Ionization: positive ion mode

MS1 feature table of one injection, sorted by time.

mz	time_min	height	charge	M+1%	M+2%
102.097	6.60	2.2e1	-	-	-
102.013	6.60	1.2e1	-	-	-
147.967	6.60	7.1e0	-	-	-
223.991	6.60	6.1e0	-	-	-
800.305	6.61	1.4e1	-	-	-
117.931	6.61	5.1e0	-	-	-
139.960	6.62	6.2e0	-	-	-
102.092	6.63	2.6e1	-	-	-
182.983	6.63	2.2e1	-	-	-
156.958	6.63	6.8e0	-	-	-
144.989	6.65	6.1e0	-	-	-
143.039	6.65	5.1e0	-	-	-
155.004	6.66	4.4e1	-	-	-
303.886	6.66	1.3e1	-	-	-
145.965	6.67	8.1e0	-	-	-
158.002	6.68	1.8e1	-	-	-
185.987	6.69	1.9e1	-	-	-
145.931	6.70	1.3e1	-	-	-
114.976	6.71	9.6e0	-	-	-
125.973	6.71	6.1e0	-	-	-
201.011	6.71	2.4e1	-	-	-
112.961	6.72	1.3e1	-	-	-
100.012	6.72	6.1e0	-	-	-
110.021	6.73	2.5e1	-	-	-
117.966	6.74	1.2e1	-	-	-
140.965	6.74	6.1e0	-	-	-
114.973	6.76	1.3e1	-	-	-
143.962	6.77	9.3e0	-	-	-
111.522	6.78	1.5e1	-	-	-
142.962	6.78	8.1e0	-	-	-
137.997	6.78	5.1e0	-	-	-
145.966	6.81	8.0e0	-	-	-
100.010	6.83	6.1e0	-	-	-
140.958	6.83	5.1e0	-	-	-
149.952	6.84	6.5e0	-	-	-
112.963	6.87	1.1e1	-	-	-
158.005	6.88	2.3e1	-	-	-
140.998	6.88	6.1e0	-	-	-
159.965	6.89	1.3e1	-	-	-
111.522	6.89	1.0e1	-	-	-
149.957	6.92	9.5e0	-	-	-
182.982	6.93	2.5e1	-	-	-
129.955	6.93	1.0e1	-	-	-
171.992	6.93	1.1e1	-	-	-
130.009	6.93	7.4e0	-	-	-
100.014	6.93	7.1e0	-	-	-
155.000	6.94	3.6e1	-	-	-
143.963	6.94	1.7e1	-	-	-
112.017	6.95	3.6e1	-	-	-
156.967	6.96	7.8e0	-	-	-
139.988	6.97	1.8e1	-	-	-
159.968	6.97	1.7e1	-	-	-
102.024	6.97	1.0e1	-	-	-
113.022	6.97	6.4e0	-	-	-
114.972	6.98	1.6e1	-	-	-
102.092	6.98	2.6e1	-	-	-
600.324	6.99	1.2e1	-	-	-
156.010	7.01	8.1e0	-	-	-
163.103	7.01	6.0e0	-	-	-
145.934	7.02	1.6e1	-	-	-
115.966	7.02	1.6e1	-	-	-
128.952	7.03	4.2e1	-	-	-
158.004	7.04	2.2e1	-	-	-
101.507	7.04	6.1e0	-	-	-
100.509	7.04	2.3e1	-	-	-
100.013	7.04	7.1e0	-	-	-
144.989	7.04	6.1e0	-	-	-
111.982	7.05	2.2e1	-	-	-
159.972	7.05	1.2e1	-	-	-
839.227	7.06	5.1e0	-	-	-
140.958	7.08	9.1e0	-	-	-
114.071	7.08	8.1e0	-	-	-
113.019	7.09	7.1e0	-	-	-
528.156	7.10	4.2e1	-	-	-
186.964	7.10	3.8e1	-	-	-
185.985	7.10	2.0e1	-	-	-
169.979	7.10	1.5e1	-	-	-
114.974	7.11	1.3e1	-	-	-
112.522	7.11	8.1e0	-	-	-
102.006	7.11	5.1e0	-	-	-
199.997	7.13	6.1e0	-	-	-
158.000	7.14	1.8e1	-	-	-
171.999	7.14	1.3e1	-	-	-
362.144	7.15	1.6e1	-	-	-
360.283	7.15	4.5e1	-	-	-
213.153	7.15	3.9e1	-	-	-
159.118	7.15	3.4e1	-	-	-
177.133	7.15	3.0e1	-	-	-
137.977	7.15	5.8e0	-	-	-
374.294	7.16	4.3e1	-	-	-
505.348	7.16	4.2e1	-	-	-
681.417	7.16	3.9e1	1	23	-
267.072	7.16	3.8e1	-	-	-
311.228	7.16	3.1e1	-	-	-
387.155	7.16	3.0e1	-	-	-
775.279	7.16	9.8e0	-	-	-
346.263	7.17	3.3e1	-	-	-
257.191	7.17	3.3e1	-	-	-
167.144	7.17	1.8e1	-	-	-
163.047	7.17	1.8e1	-	-	-
102.090	7.17	1.7e1	-	-	-
111.983	7.18	1.9e1	-	-	-
158.004	7.20	2.0e1	-	-	-
497.143	7.20	4.3e1	-	-	-
186.957	7.22	3.7e1	-	-	-
159.973	7.22	1.4e1	-	-	-
149.959	7.22	7.1e0	-	-	-
113.013	7.23	6.2e0	-	-	-
258.888	7.24	8.1e0	-	-	-
112.016	7.26	3.0e1	-	-	-
172.000	7.26	1.2e1	-	-	-
111.522	7.26	1.1e1	-	-	-
141.007	7.26	6.4e0	-	-	-
201.009	7.26	2.1e1	-	-	-
186.963	7.27	4.1e1	-	-	-
155.004	7.27	3.2e1	-	-	-
130.015	7.27	8.3e0	-	-	-
124.955	7.30	5.5e0	-	-	-
102.015	7.31	1.0e1	-	-	-
391.288	7.31	6.1e0	-	-	-
153.981	7.31	5.6e0	-	-	-
128.954	7.32	4.4e1	-	-	-
169.983	7.32	1.6e1	-	-	-
143.959	7.32	1.5e1	-	-	-
158.001	7.33	1.9e1	-	-	-
117.939	7.34	7.1e0	-	-	-
156.008	7.35	7.1e0	-	-	-
171.997	7.36	1.2e1	-	-	-
182.989	7.37	2.7e1	-	-	-
527.144	7.37	6.3e0	-	-	-
111.983	7.38	2.4e1	-	-	-
143.964	7.38	1.1e1	-	-	-
125.970	7.38	7.1e0	-	-	-
130.008	7.39	8.1e0	-	-	-
102.505	7.39	6.0e0	-	-	-
127.040	7.40	6.1e0	-	-	-
143.975	7.42	1.1e1	-	-	-
156.974	7.43	1.4e1	-	-	-
159.960	7.43	1.1e1	-	-	-
158.008	7.44	1.9e1	-	-	-
130.014	7.44	1.3e1	-	-	-
102.095	7.45	2.0e1	-	-	-
102.018	7.45	1.1e1	-	-	-
100.509	7.46	2.3e1	-	-	-
117.940	7.46	5.3e0	-	-	-
115.967	7.47	2.3e1	-	-	-
185.984	7.47	1.4e1	-	-	-
112.960	7.47	1.2e1	-	-	-
241.888	7.48	1.1e1	-	-	-
208.949	7.48	6.1e0	-	-	-
100.009	7.49	9.1e0	-	-	-
185.992	7.50	1.9e1	-	-	-
159.973	7.51	1.5e1	-	-	-
183.144	7.51	6.1e0	-	-	-
201.013	7.52	3.3e1	-	-	-
147.115	7.52	1.9e1	-	-	-
211.136	7.52	1.2e1	-	-	-
242.890	7.52	5.1e0	-	-	-
165.131	7.53	3.4e1	-	-	-
241.892	7.53	1.6e1	-	-	-
102.095	7.54	2.0e1	-	-	-
114.971	7.54	1.6e1	-	-	-
130.011	7.55	9.2e0	-	-	-
169.979	7.57	7.1e0	-	-	-
100.007	7.57	5.9e0	-	-	-
426.184	7.58	2.3e1	-	-	-
111.522	7.58	1.1e1	-	-	-
151.111	7.58	9.1e0	-	-	-
113.013	7.58	6.1e0	-	-	-
269.078	7.59	1.1e1	-	-	-
112.518	7.59	7.1e0	-	-	-
117.069	7.59	6.7e0	-	-	-
159.121	7.59	4.4e1	-	-	-
177.133	7.59	3.7e1	-	-	-
135.119	7.59	3.7e1	-	-	-
376.312	7.59	3.1e1	-	-	-
133.104	7.59	2.9e1	-	-	-
683.475	7.59	2.8e1	-	-	-
685.462	7.59	2.4e1	-	-	-
625.471	7.59	1.5e1	-	-	-
362.292	7.60	4.2e1	-	-	-
507.371	7.60	3.1e1	-	-	-
267.068	7.60	2.8e1	-	-	-
109.106	7.60	8.1e0	-	-	-
184.991	7.61	1.2e1	-	-	-
100.015	7.61	7.0e0	-	-	-
182.988	7.63	3.0e1	-	-	-
115.969	7.64	1.7e1	-	-	-
111.988	7.64	1.4e1	-	-	-
236.944	7.64	7.1e0	-	-	-
147.972	7.64	6.1e0	-	-	-
155.003	7.64	3.4e1	-	-	-
114.977	7.64	1.2e1	-	-	-
130.010	7.65	1.0e1	-	-	-
113.016	7.66	6.1e0	-	-	-
114.078	7.66	6.1e0	-	-	-
367.006	7.68	7.1e0	-	-	-
485.238	7.69	3.5e1	-	-	-
137.135	7.69	2.7e1	-	-	-
749.306	7.69	1.7e1	-	-	-
